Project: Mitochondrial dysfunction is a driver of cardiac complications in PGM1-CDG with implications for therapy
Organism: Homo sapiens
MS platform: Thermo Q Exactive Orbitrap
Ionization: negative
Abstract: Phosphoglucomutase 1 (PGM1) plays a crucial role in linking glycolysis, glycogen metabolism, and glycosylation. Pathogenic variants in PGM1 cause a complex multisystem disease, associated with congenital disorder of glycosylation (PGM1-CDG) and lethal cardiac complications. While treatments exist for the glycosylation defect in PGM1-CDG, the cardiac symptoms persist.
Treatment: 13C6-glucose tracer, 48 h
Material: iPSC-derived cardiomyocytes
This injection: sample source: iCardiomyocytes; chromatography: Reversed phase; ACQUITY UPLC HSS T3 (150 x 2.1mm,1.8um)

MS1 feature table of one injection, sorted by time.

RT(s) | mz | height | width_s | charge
1104 | 159.103 | 4.3e6 | 25 | -
1104 | 200.859 | 4.6e5 | 37 | -
1105 | 212.075 | 1.5e7 | 5 | -
1108 | 133.014 | 5.5e6 | 23 | -
1108 | 119.035 | 5.1e6 | 9 | -
1108 | 132.924 | 3.5e6 | 4 | -
1111 | 240.124 | 6.4e5 | 16 | -
1114 | 137.024 | 6.7e5 | 26 | -
1115 | 132.924 | 3.6e6 | 15 | -
1115 | 99.045 | 1.0e6 | 160 | -
1115 | 240.124 | 7.1e5 | 4 | -
1117 | 218.140 | 4.2e6 | 18 | -
1117 | 159.103 | 4.3e6 | 18 | -
1117 | 240.124 | 8.2e5 | 4 | 1
1121 | 130.944 | 1.3e7 | 2 | -
1122 | 171.066 | 2.7e6 | 23 | -
1125 | 218.140 | 4.3e6 | 5 | -
1126 | 159.103 | 4.3e6 | 5 | -
1126 | 132.924 | 3.4e6 | 5 | -
1126 | 195.150 | 4.7e5 | 44 | -
1128 | 141.092 | 3.7e6 | 26 | -
1128 | 143.071 | 1.6e6 | 46 | -
1128 | 230.140 | 7.1e5 | 33 | 1
1129 | 130.944 | 1.3e7 | 9 | -
1129 | 119.035 | 5.0e6 | 12 | -
1135 | 240.124 | 4.9e5 | 6 | -
1136 | 133.014 | 5.1e6 | 17 | -
1136 | 147.030 | 2.2e6 | 13 | -
1137 | 191.020 | 3.3e6 | 34 | -
1138 | 186.114 | 4.4e6 | 33 | -
1139 | 260.150 | 4.7e5 | 36 | -
1139 | 187.117 | 4.3e5 | 28 | -
1140 | 185.082 | 9.7e5 | 34 | 1
1141 | 210.150 | 3.1e6 | 24 | 1
1142 | 371.291 | 5.6e5 | 24 | 1
1142 | 110.025 | 4.9e5 | 26 | -
1142 | 303.055 | 4.9e5 | 23 | -
1143 | 401.338 | 7.7e5 | 26 | -
1143 | 322.065 | 4.5e5 | 23 | -
1143 | 344.243 | 4.5e5 | 28 | -
1144 | 328.249 | 5.0e5 | 27 | 1
1145 | 113.022 | 1.3e6 | 82 | -
1145 | 355.259 | 1.0e6 | 27 | 1
1146 | 100.934 | 7.8e6 | 34 | -
1146 | 284.223 | 9.3e5 | 28 | 1
1146 | 357.275 | 8.3e5 | 28 | 1
1146 | 99.006 | 5.3e5 | 72 | -
1147 | 132.924 | 5.0e6 | 20 | -
1148 | 100.934 | 8.5e6 | 3 | -
1149 | 385.307 | 4.4e5 | 29 | -
1149 | 263.012 | 6.2e5 | 32 | -
1150 | 181.010 | 7.4e5 | 34 | -
1150 | 143.021 | 4.6e5 | 76 | -
1150 | 132.924 | 5.0e6 | 7 | -
1151 | 295.202 | 8.0e5 | 24 | -
1153 | 282.207 | 4.8e5 | 28 | -
1156 | 343.047 | 5.1e5 | 21 | -
1156 | 424.047 | 4.7e5 | 21 | -
1158 | 342.043 | 4.5e6 | 21 | -
1158 | 302.051 | 4.0e6 | 23 | -
1158 | 240.051 | 6.7e5 | 23 | -
1158 | 132.924 | 5.6e6 | 5 | -
1159 | 99.926 | 3.3e6 | 212 | -
1161 | 100.934 | 9.7e6 | 14 | -
1161 | 368.153 | 2.7e6 | 24 | 1
1161 | 300.127 | 4.4e5 | 74 | -
1162 | 345.275 | 5.7e5 | 29 | -
1162 | 281.223 | 4.4e5 | 34 | -
1163 | 299.006 | 1.6e6 | 8 | -
1163 | 118.927 | 8.3e5 | 112 | -
1164 | 116.921 | 5.3e6 | 62 | -
1164 | 209.004 | 7.4e5 | 49 | -
1164 | 285.026 | 7.0e5 | 18 | -
1164 | 98.939 | 5.1e5 | 117 | -
1164 | 284.029 | 4.7e5 | 21 | 1
1164 | 305.023 | 1.8e6 | 34 | 1
1164 | 365.031 | 1.0e6 | 13 | -
1164 | 236.992 | 6.6e5 | 23 | -
1165 | 197.043 | 5.7e5 | 85 | -
1165 | 100.934 | 9.6e6 | 3 | -
1165 | 223.020 | 5.9e6 | 50 | -
1165 | 283.028 | 4.8e6 | 21 | 1
1165 | 113.926 | 2.3e6 | 284 | -
1165 | 187.010 | 1.2e6 | 22 | 1
1165 | 101.934 | 1.2e6 | 128 | -
1166 | 212.075 | 1.5e7 | 67 | -
1166 | 201.026 | 1.5e7 | 27 | 1
1166 | 127.001 | 4.4e6 | 75 | 1
1166 | 299.006 | 1.9e6 | 22 | -
1166 | 202.026 | 1.8e6 | 22 | 1
1166 | 169.012 | 1.7e6 | 74 | -
1166 | 156.991 | 1.3e6 | 56 | -
1166 | 169.048 | 1.3e6 | 96 | -
1166 | 117.919 | 1.3e6 | 285 | -
1166 | 269.013 | 6.7e5 | 16 | -
1166 | 183.028 | 6.2e5 | 68 | -
1166 | 381.009 | 5.5e5 | 21 | -
1167 | 217.003 | 9.2e6 | 28 | 1
1167 | 185.043 | 1.4e6 | 70 | -
1167 | 316.978 | 1.2e6 | 49 | -
